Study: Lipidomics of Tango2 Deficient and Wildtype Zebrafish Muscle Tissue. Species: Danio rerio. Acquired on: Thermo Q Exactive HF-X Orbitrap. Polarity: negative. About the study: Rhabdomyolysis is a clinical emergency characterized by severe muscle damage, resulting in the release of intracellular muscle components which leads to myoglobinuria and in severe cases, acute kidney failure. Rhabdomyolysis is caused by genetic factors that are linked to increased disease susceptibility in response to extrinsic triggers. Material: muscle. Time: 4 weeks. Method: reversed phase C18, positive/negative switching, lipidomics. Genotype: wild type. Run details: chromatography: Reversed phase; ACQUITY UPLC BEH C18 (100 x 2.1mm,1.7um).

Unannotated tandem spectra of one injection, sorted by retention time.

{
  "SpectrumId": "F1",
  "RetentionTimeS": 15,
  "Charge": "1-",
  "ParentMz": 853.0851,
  "peak_list": [[60.9104, 52], [96.0915, 22], [122.8546, 21], [142.1791, 19], [213.0146, 23], [336.1848, 21], [474.2395, 25], [853.0883, 100]]
}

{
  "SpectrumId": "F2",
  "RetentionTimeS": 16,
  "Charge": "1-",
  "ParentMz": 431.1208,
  "peak_list": [[57.0085, 5], [60.9137, 5], [98.1293, 3], [143.0487, 5], [160.8417, 4], [162.8394, 4], [171.0562, 4], [172.9704, 3], [173.0579, 48], [191.0619, 3], [199.0374, 76], [211.0672, 3], [231.0117, 6], [231.0752, 100], [370.9912, 4], [390.9962, 7], [411.0055, 10], [431.1165, 18]]
}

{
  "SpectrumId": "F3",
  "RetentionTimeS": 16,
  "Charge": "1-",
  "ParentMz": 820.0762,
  "peak_list": [[60.9147, 55], [339.2047, 14], [701.7532, 34], [820.0776, 100]]
}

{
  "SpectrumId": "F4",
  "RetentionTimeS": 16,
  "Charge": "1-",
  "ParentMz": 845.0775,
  "peak_list": [[60.9099, 36], [60.9140, 35], [121.0579, 28], [520.4119, 33], [701.7398, 24], [701.9158, 44], [845.0764, 100]]
}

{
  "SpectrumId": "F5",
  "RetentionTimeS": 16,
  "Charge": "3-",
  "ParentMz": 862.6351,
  "peak_list": [[217.6184, 100], [217.6442, 60], [435.0199, 51]]
}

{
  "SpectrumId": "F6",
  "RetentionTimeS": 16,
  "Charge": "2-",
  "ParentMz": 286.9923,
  "peak_list": [[59.0239, 3], [60.6114, 5], [69.8414, 2], [69.8460, 2], [73.0396, 3], [99.0581, 2], [128.7114, 2], [132.5983, 2], [206.9890, 2], [216.9863, 2], [217.6203, 15], [218.9862, 2], [226.9936, 3], [236.9947, 6], [246.9985, 3], [251.8223, 2], [266.9856, 15], [286.9928, 100]]
}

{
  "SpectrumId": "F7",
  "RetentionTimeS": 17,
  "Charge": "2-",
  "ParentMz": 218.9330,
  "peak_list": [[61.9872, 28], [127.8695, 41], [128.8698, 32], [129.8667, 80], [158.8930, 18], [160.8417, 79], [161.8561, 25], [174.9898, 100], [175.0368, 20], [178.9919, 20], [184.8761, 20], [198.9817, 33], [198.9993, 27], [201.8347, 56], [201.8788, 31], [202.8868, 32], [215.9626, 47], [215.9894, 43]]
}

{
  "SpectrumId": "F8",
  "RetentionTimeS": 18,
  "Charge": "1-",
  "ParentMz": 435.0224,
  "peak_list": [[150.0581, 1], [191.1354, 1], [246.9725, 1], [327.0062, 3], [347.0110, 2], [367.0170, 1], [385.7701, 1], [395.0136, 1], [415.0189, 3], [435.0234, 100]]
}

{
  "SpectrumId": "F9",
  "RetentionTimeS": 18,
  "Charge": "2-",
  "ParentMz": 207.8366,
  "peak_list": [[125.8725, 51], [127.8695, 100], [157.8626, 14], [159.8596, 22], [162.8387, 42], [163.8465, 40], [163.9859, 3], [207.8380, 5]]
}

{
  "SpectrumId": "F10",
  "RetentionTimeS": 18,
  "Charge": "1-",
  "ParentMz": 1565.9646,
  "peak_list": [[115.5243, 29], [191.8566, 40], [250.2385, 33], [301.7090, 100], [700.5021, 41], [710.8021, 61], [1109.8088, 48], [1484.1942, 41]]
}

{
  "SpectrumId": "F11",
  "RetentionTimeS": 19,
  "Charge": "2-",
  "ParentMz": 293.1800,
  "peak_list": [[60.5376, 1], [60.5605, 2], [61.3144, 1], [72.8347, 1], [92.9942, 1], [96.9592, 42], [162.8379, 2], [164.8363, 1], [200.7876, 1], [219.1023, 4], [219.1279, 3], [242.9882, 1], [244.9834, 2], [252.9905, 3], [263.3766, 1], [272.9957, 4], [293.1799, 100]]
}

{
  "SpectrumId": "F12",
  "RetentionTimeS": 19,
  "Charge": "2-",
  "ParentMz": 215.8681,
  "peak_list": [[125.8725, 100], [126.8805, 7], [157.8625, 28], [170.8709, 4], [219.0658, 2]]
}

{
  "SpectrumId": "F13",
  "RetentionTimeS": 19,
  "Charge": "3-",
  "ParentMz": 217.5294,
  "peak_list": [[125.8726, 3], [126.8726, 2], [127.8695, 100], [128.8775, 3], [145.0263, 4], [159.8595, 24], [172.8667, 3], [172.9926, 12], [181.8971, 5], [301.6608, 2]]
}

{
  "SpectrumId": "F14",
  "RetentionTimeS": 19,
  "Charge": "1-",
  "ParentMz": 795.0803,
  "peak_list": [[219.0510, 83], [219.0757, 94], [390.3517, 39], [392.8650, 38], [496.1228, 40], [563.3086, 44], [749.5725, 40], [795.0726, 100]]
}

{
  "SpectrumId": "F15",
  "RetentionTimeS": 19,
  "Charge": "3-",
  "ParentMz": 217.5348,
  "peak_list": [[125.8726, 4], [127.8695, 100], [128.8773, 4], [145.0262, 3], [159.8596, 26], [172.8676, 4], [172.9927, 8], [181.8971, 4], [219.0621, 2]]
}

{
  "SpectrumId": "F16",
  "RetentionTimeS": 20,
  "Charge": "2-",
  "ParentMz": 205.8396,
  "peak_list": [[123.8776, 2], [125.8725, 100], [157.8625, 27], [160.8416, 29], [161.8495, 26], [162.9821, 2], [205.8409, 3]]
}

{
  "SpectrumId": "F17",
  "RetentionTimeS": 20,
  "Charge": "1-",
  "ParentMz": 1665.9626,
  "peak_list": [[176.5543, 21], [301.7104, 100], [538.8622, 24], [586.6046, 27], [613.9260, 22], [712.4163, 41]]
}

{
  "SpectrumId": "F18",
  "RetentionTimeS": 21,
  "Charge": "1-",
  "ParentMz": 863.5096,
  "peak_list": [[60.9187, 70], [60.9220, 76], [73.0984, 33], [166.0608, 41], [213.0137, 100], [223.1365, 40], [301.7098, 94], [435.0215, 49], [529.5950, 33], [638.3422, 38], [709.1705, 80]]
}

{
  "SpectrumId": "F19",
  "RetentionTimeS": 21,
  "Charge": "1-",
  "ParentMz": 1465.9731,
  "peak_list": [[217.0592, 100], [365.9961, 17], [462.6295, 18], [1205.9916, 17]]
}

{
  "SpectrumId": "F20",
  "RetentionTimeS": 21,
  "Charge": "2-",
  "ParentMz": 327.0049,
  "peak_list": [[60.6437, 3], [63.3538, 2], [77.0798, 2], [160.5468, 2], [217.0340, 11], [217.0596, 3], [226.2680, 2], [277.6040, 2], [286.9925, 8], [307.0005, 24], [327.0055, 100]]
}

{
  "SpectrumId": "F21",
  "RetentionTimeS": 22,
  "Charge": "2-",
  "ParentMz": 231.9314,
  "peak_list": [[84.9378, 11], [99.9248, 55], [100.9322, 22], [115.9199, 40], [116.9277, 24], [127.8695, 100], [128.8775, 13], [129.9354, 15], [142.9434, 16], [143.9510, 27], [144.9230, 12], [159.0424, 11], [159.8597, 31], [160.0460, 11], [175.9418, 59], [181.8973, 45], [183.8937, 9], [185.9504, 14], [186.9341, 26], [187.9423, 36], [204.8838, 23], [219.3565, 21]]
}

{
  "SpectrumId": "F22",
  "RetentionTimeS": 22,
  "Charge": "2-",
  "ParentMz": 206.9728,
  "peak_list": [[75.0022, 5], [118.9922, 54], [125.8725, 32], [126.8728, 4], [127.8695, 54], [157.8626, 7], [159.8596, 13], [162.8385, 22], [162.9824, 100], [163.8465, 24], [166.9923, 2], [174.8603, 4], [206.9718, 25], [219.0312, 3]]
}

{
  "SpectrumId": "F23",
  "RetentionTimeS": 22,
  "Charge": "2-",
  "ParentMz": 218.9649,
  "peak_list": [[60.6224, 15], [61.9872, 23], [127.8695, 44], [128.8697, 31], [129.8665, 89], [159.8594, 14], [160.8415, 69], [161.8567, 21], [170.9872, 18], [174.9895, 100], [175.0369, 30], [178.9926, 18], [184.8765, 22], [190.9925, 15], [198.9818, 28], [198.9992, 27], [201.8341, 58], [201.8790, 27], [202.8875, 23], [217.4477, 32]]
}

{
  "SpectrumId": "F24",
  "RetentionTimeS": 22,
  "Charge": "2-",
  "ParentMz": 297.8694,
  "peak_list": [[53.5530, 2], [60.6296, 4], [68.9947, 3], [98.6452, 2], [112.9844, 4], [121.5746, 2], [125.8724, 8], [148.8342, 3], [160.8414, 3], [203.8753, 5], [217.3053, 6], [217.3310, 15], [219.8451, 47], [222.6668, 3], [228.9024, 4], [238.8577, 3], [242.9190, 3], [246.8689, 16], [260.8854, 28], [261.8930, 100], [262.9018, 3], [297.8678, 4]]
}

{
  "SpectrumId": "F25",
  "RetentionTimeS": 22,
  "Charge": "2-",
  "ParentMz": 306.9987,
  "peak_list": [[52.7866, 3], [53.0966, 2], [57.2411, 2], [60.6272, 5], [72.0195, 2], [73.1314, 2], [85.2189, 2], [96.9588, 3], [126.3215, 2], [154.6426, 2], [199.1695, 2], [199.5283, 2], [214.9270, 3], [217.3138, 16], [266.9861, 4], [286.9927, 26], [301.7005, 5], [306.9994, 100]]
}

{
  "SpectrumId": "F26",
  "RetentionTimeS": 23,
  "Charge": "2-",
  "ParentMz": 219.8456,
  "peak_list": [[129.8665, 2], [160.8415, 3], [161.8564, 1], [184.8764, 1], [201.8346, 2], [201.8797, 1], [202.8870, 2], [219.8455, 100]]
}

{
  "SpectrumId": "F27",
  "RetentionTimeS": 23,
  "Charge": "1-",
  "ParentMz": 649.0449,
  "peak_list": [[64.0061, 1], [173.8572, 1], [213.0147, 3], [215.1966, 9], [215.2234, 10], [235.8739, 1], [347.0138, 3], [367.0204, 2], [385.2333, 1], [387.0269, 2], [434.0282, 2], [435.0226, 20], [580.0547, 2], [629.0328, 4], [649.0464, 100]]
}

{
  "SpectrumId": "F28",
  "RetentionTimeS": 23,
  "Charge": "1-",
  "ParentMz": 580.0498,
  "peak_list": [[60.9129, 1], [60.9159, 2], [126.9869, 1], [137.9302, 1], [153.8684, 1], [224.9866, 1], [347.0261, 1], [366.8174, 1], [367.0348, 9], [371.4007, 1], [491.0443, 1], [552.8270, 1], [559.0360, 2], [560.0431, 2], [580.0499, 100]]
}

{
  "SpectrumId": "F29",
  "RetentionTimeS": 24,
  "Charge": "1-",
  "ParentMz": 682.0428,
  "peak_list": [[92.9949, 6], [143.0104, 18], [213.0143, 34], [229.0094, 6], [239.0108, 5], [249.2164, 3], [433.0283, 4], [435.2533, 4], [453.0333, 100], [650.0543, 12], [657.6310, 5], [682.0453, 54]]
}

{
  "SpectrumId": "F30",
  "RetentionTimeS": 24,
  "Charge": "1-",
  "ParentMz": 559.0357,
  "peak_list": [[75.0369, 1], [78.9893, 1], [123.9792, 2], [215.2667, 17], [559.0356, 100]]
}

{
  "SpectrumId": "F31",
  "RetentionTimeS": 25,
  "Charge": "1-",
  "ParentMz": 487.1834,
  "peak_list": [[56.0442, 3], [60.9189, 8], [73.0398, 70], [85.0399, 8], [85.0461, 3], [173.0583, 9], [209.0350, 3], [215.0692, 29], [215.0958, 21], [225.2197, 3], [259.1069, 100], [487.1839, 64]]
}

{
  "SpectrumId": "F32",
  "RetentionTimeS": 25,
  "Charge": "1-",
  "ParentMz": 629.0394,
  "peak_list": [[72.0688, 1], [79.8929, 1], [115.0565, 1], [219.0252, 4], [219.0508, 3], [263.2012, 1], [416.0207, 2], [540.0496, 2], [604.9559, 2], [609.0356, 2], [629.0394, 100]]
}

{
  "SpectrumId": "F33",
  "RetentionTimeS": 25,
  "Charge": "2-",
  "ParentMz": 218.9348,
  "peak_list": [[60.5930, 18], [61.9871, 22], [127.8693, 32], [128.8698, 30], [129.8668, 78], [160.8415, 65], [161.8559, 25], [170.9873, 16], [174.9896, 100], [175.0372, 21], [178.9922, 22], [184.8752, 22], [198.9818, 40], [198.9999, 25], [201.8344, 66], [201.8794, 28], [202.8866, 27]]
}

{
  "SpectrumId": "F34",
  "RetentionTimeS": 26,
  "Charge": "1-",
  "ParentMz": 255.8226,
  "peak_list": [[219.8455, 100], [255.8228, 2]]
}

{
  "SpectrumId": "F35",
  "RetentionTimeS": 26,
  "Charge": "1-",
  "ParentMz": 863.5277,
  "peak_list": [[60.9153, 82], [63.0701, 32], [123.0185, 30], [201.7652, 33], [213.0145, 100], [435.0224, 40], [572.3632, 37], [702.1861, 52]]
}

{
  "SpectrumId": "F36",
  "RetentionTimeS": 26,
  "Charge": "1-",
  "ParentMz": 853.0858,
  "peak_list": [[105.9275, 15], [153.0037, 16], [213.0168, 20], [215.7898, 100], [215.8163, 91], [252.8954, 19], [853.0818, 91]]
}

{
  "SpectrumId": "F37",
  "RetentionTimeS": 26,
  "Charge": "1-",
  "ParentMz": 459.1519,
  "peak_list": [[160.8422, 3], [245.0911, 100], [459.1525, 29]]
}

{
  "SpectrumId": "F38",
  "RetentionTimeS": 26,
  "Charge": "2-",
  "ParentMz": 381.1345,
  "peak_list": [[60.6862, 4], [60.6892, 3], [61.6676, 2], [62.1832, 3], [70.5804, 2], [96.9589, 7], [129.8670, 2], [146.4793, 2], [150.7505, 2], [154.0526, 9], [162.8379, 3], [208.0753, 12], [216.4123, 3], [216.4330, 24], [240.0650, 9], [300.9905, 3], [320.9939, 4], [340.9822, 6], [361.0023, 4], [381.1341, 100]]
}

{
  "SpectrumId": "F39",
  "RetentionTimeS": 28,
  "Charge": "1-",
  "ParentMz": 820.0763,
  "peak_list": [[63.9583, 9], [130.9831, 11], [150.8802, 9], [202.7939, 10], [215.9855, 13], [216.0101, 100], [301.7012, 15], [347.1296, 9], [389.0496, 11], [395.9944, 10], [714.6279, 13], [723.1887, 10], [820.0720, 74]]
}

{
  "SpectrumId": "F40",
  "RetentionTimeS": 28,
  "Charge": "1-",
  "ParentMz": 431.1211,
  "peak_list": [[57.0085, 4], [60.9151, 5], [60.9181, 3], [143.0501, 5], [162.8392, 5], [171.0563, 8], [173.0580, 45], [187.0973, 4], [199.0374, 71], [215.9552, 3], [215.9839, 16], [216.0202, 8], [216.0466, 3], [221.0245, 3], [231.0099, 6], [231.0752, 100], [301.7051, 5], [315.8689, 3], [390.9963, 6], [411.0056, 12], [431.1175, 17]]
}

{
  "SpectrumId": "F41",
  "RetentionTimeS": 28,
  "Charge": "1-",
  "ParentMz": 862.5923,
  "peak_list": [[60.9156, 84], [213.0142, 100], [361.8209, 37], [435.0249, 32], [648.7274, 32], [701.6848, 61]]
}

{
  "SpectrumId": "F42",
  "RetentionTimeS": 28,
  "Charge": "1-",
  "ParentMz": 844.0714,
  "peak_list": [[60.5485, 21], [60.5730, 34], [79.2942, 21], [89.7116, 19], [144.3539, 20], [218.7234, 100], [254.1521, 20], [391.8821, 24], [569.5770, 27]]
}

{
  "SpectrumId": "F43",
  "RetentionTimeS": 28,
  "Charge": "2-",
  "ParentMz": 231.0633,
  "peak_list": [[99.9249, 8], [115.9198, 9], [116.9276, 7], [127.8696, 28], [132.8671, 33], [134.0468, 6], [140.9601, 16], [142.9437, 6], [156.9549, 19], [159.0423, 46], [159.8593, 8], [167.0671, 28], [175.9412, 11], [181.8974, 11], [182.8972, 8], [184.9499, 82], [187.0733, 9], [187.9408, 6], [204.8837, 6], [210.9993, 8], [218.7061, 10], [231.0637, 100]]
}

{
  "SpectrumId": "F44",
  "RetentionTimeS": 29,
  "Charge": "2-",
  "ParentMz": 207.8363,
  "peak_list": [[125.8725, 55], [127.8695, 100], [157.8626, 15], [159.8596, 29], [162.8386, 41], [163.8465, 40], [163.9854, 3], [207.8379, 5], [215.9783, 5]]
}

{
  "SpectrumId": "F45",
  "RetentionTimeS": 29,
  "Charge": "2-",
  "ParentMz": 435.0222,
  "peak_list": [[52.9659, 1], [60.9219, 2], [64.2294, 1], [76.8480, 1], [101.2755, 1], [110.0609, 1], [120.1110, 1], [162.8387, 1], [192.1895, 1], [327.0051, 2], [347.0121, 2], [367.0197, 1], [415.0141, 2], [435.0233, 100]]
}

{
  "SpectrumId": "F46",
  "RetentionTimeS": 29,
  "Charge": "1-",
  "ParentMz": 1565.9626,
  "peak_list": [[217.6210, 100], [217.6473, 62], [301.6664, 30], [313.6456, 25], [318.5828, 26], [611.5596, 29], [1191.8700, 29], [1313.9344, 30]]
}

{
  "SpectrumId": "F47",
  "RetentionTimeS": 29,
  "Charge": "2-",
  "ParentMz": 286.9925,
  "peak_list": [[59.0242, 3], [59.0733, 2], [60.6666, 4], [73.0396, 5], [89.0989, 2], [92.2474, 2], [125.8728, 3], [216.7411, 18], [216.9890, 3], [226.9926, 5], [236.9951, 5], [266.9844, 12], [286.9927, 100], [305.0055, 2]]
}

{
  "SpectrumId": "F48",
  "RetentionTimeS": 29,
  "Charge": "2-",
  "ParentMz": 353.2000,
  "peak_list": [[60.6636, 4], [60.6664, 4], [61.2854, 3], [65.6839, 3], [96.9592, 30], [102.9477, 13], [146.9376, 15], [163.6780, 3], [169.6482, 3], [174.8780, 6], [194.9873, 4], [197.6986, 3], [216.7197, 24], [236.8779, 4], [266.9876, 5], [289.6263, 3], [353.2008, 100]]
}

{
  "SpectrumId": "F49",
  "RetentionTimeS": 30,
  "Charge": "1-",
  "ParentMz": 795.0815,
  "peak_list": [[60.5703, 33], [137.5844, 17], [218.7759, 100], [223.5574, 18], [745.7037, 20], [795.0782, 60]]
}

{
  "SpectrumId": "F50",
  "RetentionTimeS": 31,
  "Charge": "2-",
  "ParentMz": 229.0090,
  "peak_list": [[80.9158, 33], [92.9949, 1], [100.9252, 1], [125.8725, 10], [126.8809, 1], [142.9922, 1], [157.8625, 3], [181.8974, 10], [182.8279, 2], [182.9544, 2], [184.8761, 2], [185.0584, 2], [186.8730, 1], [188.9963, 2], [202.8867, 4], [204.8839, 2], [209.0038, 2], [211.1343, 1], [218.7528, 2], [218.7851, 1], [229.0099, 100], [246.9332, 2]]
}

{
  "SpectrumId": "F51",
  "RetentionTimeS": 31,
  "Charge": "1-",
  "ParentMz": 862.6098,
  "peak_list": [[92.9094, 44], [100.1015, 34], [114.8505, 32], [142.1223, 41], [213.0142, 71], [219.0979, 100], [219.1238, 75], [287.7914, 47], [666.6896, 39], [753.0917, 46]]
}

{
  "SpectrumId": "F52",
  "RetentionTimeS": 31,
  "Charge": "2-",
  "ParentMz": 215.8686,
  "peak_list": [[125.8724, 100], [126.8804, 8], [157.8625, 28], [170.8702, 3]]
}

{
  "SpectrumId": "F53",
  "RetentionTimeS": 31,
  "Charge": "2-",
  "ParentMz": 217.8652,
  "peak_list": [[127.8695, 100], [128.8775, 8], [159.8596, 28], [172.8676, 4], [181.8972, 5]]
}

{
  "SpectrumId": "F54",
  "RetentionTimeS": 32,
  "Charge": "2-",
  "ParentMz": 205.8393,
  "peak_list": [[123.8768, 2], [125.8725, 100], [157.8626, 25], [160.8416, 28], [161.8494, 27], [162.9827, 2], [205.8404, 3], [217.0506, 2]]
}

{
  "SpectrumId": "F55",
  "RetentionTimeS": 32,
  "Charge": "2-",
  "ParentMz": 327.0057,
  "peak_list": [[55.6085, 2], [59.5538, 2], [60.5606, 2], [60.7166, 2], [70.4088, 2], [214.5117, 2], [218.9059, 2], [219.0204, 8], [257.9561, 2], [266.9861, 2], [286.9925, 11], [307.0005, 24], [309.2431, 2], [327.0054, 100]]
}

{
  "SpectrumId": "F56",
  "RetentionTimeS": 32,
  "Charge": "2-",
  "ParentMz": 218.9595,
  "peak_list": [[60.9136, 16], [60.9169, 16], [61.9873, 25], [127.8693, 37], [128.8698, 37], [129.8666, 94], [160.8416, 76], [160.8566, 14], [161.8565, 28], [166.8658, 20], [170.9868, 26], [174.9895, 100], [175.0371, 18], [178.9926, 20], [181.8960, 14], [184.8763, 24], [198.9816, 34], [198.9979, 16], [201.8347, 69], [201.8791, 26], [202.8875, 27]]
}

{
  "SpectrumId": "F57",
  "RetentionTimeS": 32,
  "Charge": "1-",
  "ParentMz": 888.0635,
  "peak_list": [[101.9574, 80], [124.9450, 100], [321.6863, 85], [623.3258, 80], [880.1772, 91]]
}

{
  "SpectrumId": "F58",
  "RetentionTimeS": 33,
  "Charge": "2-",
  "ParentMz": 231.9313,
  "peak_list": [[84.9375, 9], [99.9248, 43], [100.9326, 20], [115.9200, 33], [116.9275, 19], [127.8695, 100], [128.8773, 11], [129.9353, 13], [134.0462, 12], [142.9435, 14], [143.9516, 23], [144.9226, 9], [159.8599, 33], [175.9412, 54], [181.8972, 43], [183.8936, 10], [185.9507, 8], [186.8733, 9], [186.9352, 21], [187.9420, 29], [204.8842, 21], [219.3680, 15]]
}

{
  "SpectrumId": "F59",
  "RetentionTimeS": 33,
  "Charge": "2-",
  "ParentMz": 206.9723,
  "peak_list": [[75.0023, 4], [118.9922, 53], [125.8724, 35], [126.8726, 4], [127.8695, 62], [157.8625, 8], [159.8595, 16], [162.8384, 26], [162.9824, 100], [163.8465, 27], [166.9924, 2], [174.8608, 3], [186.9991, 2], [206.9718, 27], [219.0229, 3]]
}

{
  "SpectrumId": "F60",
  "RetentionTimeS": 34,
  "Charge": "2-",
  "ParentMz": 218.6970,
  "peak_list": [[60.9203, 5], [61.9872, 6], [86.7432, 3], [105.2986, 3], [127.8695, 100], [128.8694, 8], [128.8781, 7], [132.9903, 3], [135.0247, 4], [159.8594, 31], [160.8603, 2], [170.9871, 4], [172.8679, 4], [172.8848, 4], [174.9898, 24], [175.0372, 6], [178.9930, 4], [181.8978, 4], [190.9913, 3], [198.9816, 10], [198.9996, 6]]
}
